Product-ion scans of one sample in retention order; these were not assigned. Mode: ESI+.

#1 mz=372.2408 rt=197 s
strong (>30%): 181.0775 130.0620 86.0669 84.0510 357.1375 129.0781 147.0888 164.0489 372.2394 120.0545 198.1300 138.0671
medium (5-30%): 311.1300 143.0577 136.0521 116.0427 358.1398 165.0428

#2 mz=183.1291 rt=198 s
strong (>30%): 167.0389 140.0258
medium (5-30%): 130.0403 72.0498 157.0535 166.0321 168.0447
weak (<5%): 141.0296 80.0188 137.0468 156.0479 142.0419 151.0631 84.0500 155.0381

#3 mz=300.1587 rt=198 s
strong (>30%): 130.0406
medium (5-30%): 235.0708 281.0805 167.0406 131.0453 185.0532 207.0734 213.0506 138.0308 282.0827 86.0659 225.1246 154.0625 170.0396 129.0794 182.0702 110.0461 252.1050

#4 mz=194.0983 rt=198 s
strong (>30%): 138.0312 94.0370 194.0981 148.0897
medium (5-30%): 92.0212 110.0338 133.0656 82.0352 120.0209 139.0329 149.0894 93.0285 108.0541 135.0698 134.0708 95.0411 118.0411 120.0540

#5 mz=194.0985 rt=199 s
strong (>30%): 138.0309 94.0365 148.0896 194.0991
medium (5-30%): 110.0331 134.0716 82.0357 92.0197 67.0220 133.0671 78.0024 95.0384 149.0895 132.0570 108.0194 65.0060 93.0296 135.0638

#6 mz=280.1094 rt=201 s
strong (>30%): 196.0465
medium (5-30%): 148.0384 263.1250 221.0746 197.0495 179.0190 203.0632 189.1194 235.1282
weak (<5%): 262.0991 181.0208 245.0692 198.0423 166.0508 175.0668 175.1030 208.0474 203.1003

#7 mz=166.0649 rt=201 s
strong (>30%): 120.0547 103.0267
medium (5-30%): 91.0255 77.0088 79.0213 104.0312 93.0395 121.0575
weak (<5%): 150.9860 122.0586 136.0882 84.9292 118.0393 122.0334 103.0052 94.0371 105.0158 105.0374

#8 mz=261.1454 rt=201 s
strong (>30%): 120.0552 188.1238
medium (5-30%): 86.0666 113.0073 103.0265 121.0588 105.0424 170.0842 233.1488
weak (<5%): 132.0572 189.1281 130.0408 114.0166 216.1211 91.0254 148.0533 261.1487 114.0645

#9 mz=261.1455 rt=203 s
strong (>30%): 120.0552 188.1242 259.1087
medium (5-30%): 86.0667 181.0559 113.0082 170.0833 132.0558 233.1467 105.0408 121.0591 114.0641 103.0268 198.0718 130.0401 189.1252 91.0244
weak (<5%): 93.0418

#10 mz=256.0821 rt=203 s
strong (>30%): 182.0768 165.0487
medium (5-30%): 180.0608 210.0739 167.0518 228.0855 183.0797 115.0279 181.0634 155.0625 168.0582
weak (<5%): 199.0346 211.0765 166.0522 229.0887 208.0581 141.0453 117.0434

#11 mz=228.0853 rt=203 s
strong (>30%): 182.0766 180.0607 165.0483
medium (5-30%): 167.0517 228.0858 115.0282 183.0808 181.0666 168.0589
weak (<5%): 155.0626 166.0525 103.0258 156.0571 117.0435 107.0214 226.0707 141.0461 210.0721

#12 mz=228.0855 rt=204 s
strong (>30%): 182.0766 165.0490 180.0597 167.0522
medium (5-30%): 183.0809 196.0831 122.0564 115.0287 168.0539 155.0614 185.0490 117.0434 135.0593 153.0426 197.0573 212.0843 181.0599 103.0299

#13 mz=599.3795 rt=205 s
strong (>30%): 229.1377 129.0775 86.0667 120.0552 263.1249 597.3624 133.0619 244.1163
medium (5-30%): 597.2491 597.3060 110.0449 166.0647 302.1387 177.0896 183.1268 84.0523 213.1059 72.0493

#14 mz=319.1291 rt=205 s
strong (>30%): 178.0410 273.1210 206.0382 160.0278
medium (5-30%): 188.0262 205.0535 255.1096 187.0418 274.1241 179.0435 217.0560
weak (<5%): 120.0561 207.0397 86.0674 84.0514 219.0365 162.0446 130.0405

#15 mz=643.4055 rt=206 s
strong (>30%): 133.0617 177.0916 89.0306
medium (5-30%): 221.1205 129.0777 155.0767 86.0669 263.1244 120.0542 199.1074 102.0393 229.1400 641.3098 124.0542 175.0783 213.1071 134.0637 640.2896

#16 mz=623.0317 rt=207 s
strong (>30%): 623.0314 540.0045
medium (5-30%): 477.9863 558.0134 393.9627 455.9815 475.9900 129.0780 415.9680 413.9700 541.0061 331.9459 120.0551 86.0661 351.9522 183.1290 620.3381 211.1264

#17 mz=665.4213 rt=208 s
strong (>30%): 133.0612 89.0306 177.0918 663.3249 120.0549 229.1384 221.1226 263.1240 129.0777
medium (5-30%): 86.0659 163.0390 199.1053 662.3234 213.1074 127.0133 155.0761 145.0263 136.0506

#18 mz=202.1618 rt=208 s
strong (>30%): 144.0213 116.0229
medium (5-30%): 142.1371 89.0101 160.0547 159.0677 81.0395
weak (<5%): 140.0307 103.0263 177.0357 107.0213 185.0896 84.0508 174.0612 130.0401 83.0558 145.1582

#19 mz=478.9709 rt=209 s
strong (>30%): 133.0616 177.0914 89.0306
medium (5-30%): 102.0404 124.0553 120.0554 129.0784 155.0775 86.0666 146.0719 229.1382 477.2062 221.1226 110.0443 166.0661 199.1057 80.0233 247.1270

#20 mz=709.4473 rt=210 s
strong (>30%): 133.0612 177.0919 89.0303
medium (5-30%): 229.1388 221.1209 129.0776 155.0762 309.1797 199.1080 707.3846 110.0442 86.0668 263.1274 117.0654 120.0541 706.3633 175.0767 213.1044

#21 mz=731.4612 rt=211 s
strong (>30%): 133.0612 177.0922 129.0783 89.0306 86.0670 729.3863 120.0548 229.1387 221.1194
medium (5-30%): 263.1253 243.1216 728.4078 155.0774 131.0480 136.0509 245.0996 215.1210 70.0331

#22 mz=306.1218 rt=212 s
strong (>30%): 290.1995 263.0686
medium (5-30%): 262.2034 120.0546 179.1103 206.0667 136.0515 129.0783 192.1181 84.0510 146.0361 235.0718 291.2029 86.0662 130.0622 122.0369 190.1018 288.1061

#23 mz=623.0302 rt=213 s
strong (>30%): 623.0308 540.0031
medium (5-30%): 477.9841 558.0168 455.9816 393.9619 475.9899 413.9703 120.0561 129.0777 541.0079 415.9672 331.9442 86.0664 351.9501 620.3279 621.3202
weak (<5%): 229.1379

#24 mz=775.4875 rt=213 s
strong (>30%): 133.0613 177.0922 89.0314 772.4217 86.0675 129.0767
medium (5-30%): 120.0545 221.1228 155.0787 773.4397 263.1243 772.3195 773.3754 166.0692 183.1300 215.1231 253.1045 175.0749

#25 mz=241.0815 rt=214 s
strong (>30%): 211.0692 167.0389 185.0516 223.0705
medium (5-30%): 169.0554 193.0572 168.0418 175.0679 206.0661 140.0261 224.0751 212.0710 194.0607 112.0132 222.0641 241.0814
weak (<5%): 121.9986 140.0123

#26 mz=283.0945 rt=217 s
strong (>30%): 265.0834 222.0621 167.0397 185.0512 283.0946 223.0691 211.0689 168.0469 169.0546 206.0658
medium (5-30%): 247.0704 235.0709 237.0867 207.0727 224.0751 196.0810 193.0569 195.0727

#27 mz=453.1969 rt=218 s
strong (>30%): 453.1955 120.0550
medium (5-30%): 129.0780 347.1663 110.0442 156.0532 407.1932 86.0666 391.1938 253.0844 299.1263 91.0244 389.1767 348.1720 406.3075 435.1912 159.0700 344.1255

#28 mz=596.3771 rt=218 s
strong (>30%): 120.0554 129.0785 133.0616 177.0939 229.1387
medium (5-30%): 594.2817 263.1246 86.0667 593.2781 89.0305 594.3203 313.1442 124.0559 166.0654 211.1265 70.0337 213.1011 594.2359

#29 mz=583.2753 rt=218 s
strong (>30%): 120.0544 86.0669 129.0772
medium (5-30%): 84.0507 166.0642 229.1367 201.1021 215.1203 128.0819 581.2914 89.0309 580.3423 133.0375 132.0784 110.0473 159.0681 183.1313 136.0524

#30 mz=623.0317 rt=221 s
strong (>30%): 623.0322 540.0049
medium (5-30%): 477.9847 558.0127 455.9838 475.9896 393.9647 331.9440 413.9703 415.9684 541.0070 86.0671 351.9495 478.9847
weak (<5%): 129.0783 289.9297 120.0544 457.9805

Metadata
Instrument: impact HD
Sample: medium: ISP2 agar; run type: medium control; method: C18 reversed phase, positive ESI, Q-TOF (impact HD); extract: 50% methanol in water
Dataset: Amycolatopsis sp AA4 - small dataset
Keywords: Amycolatopsis, Actinobacteria
Accession: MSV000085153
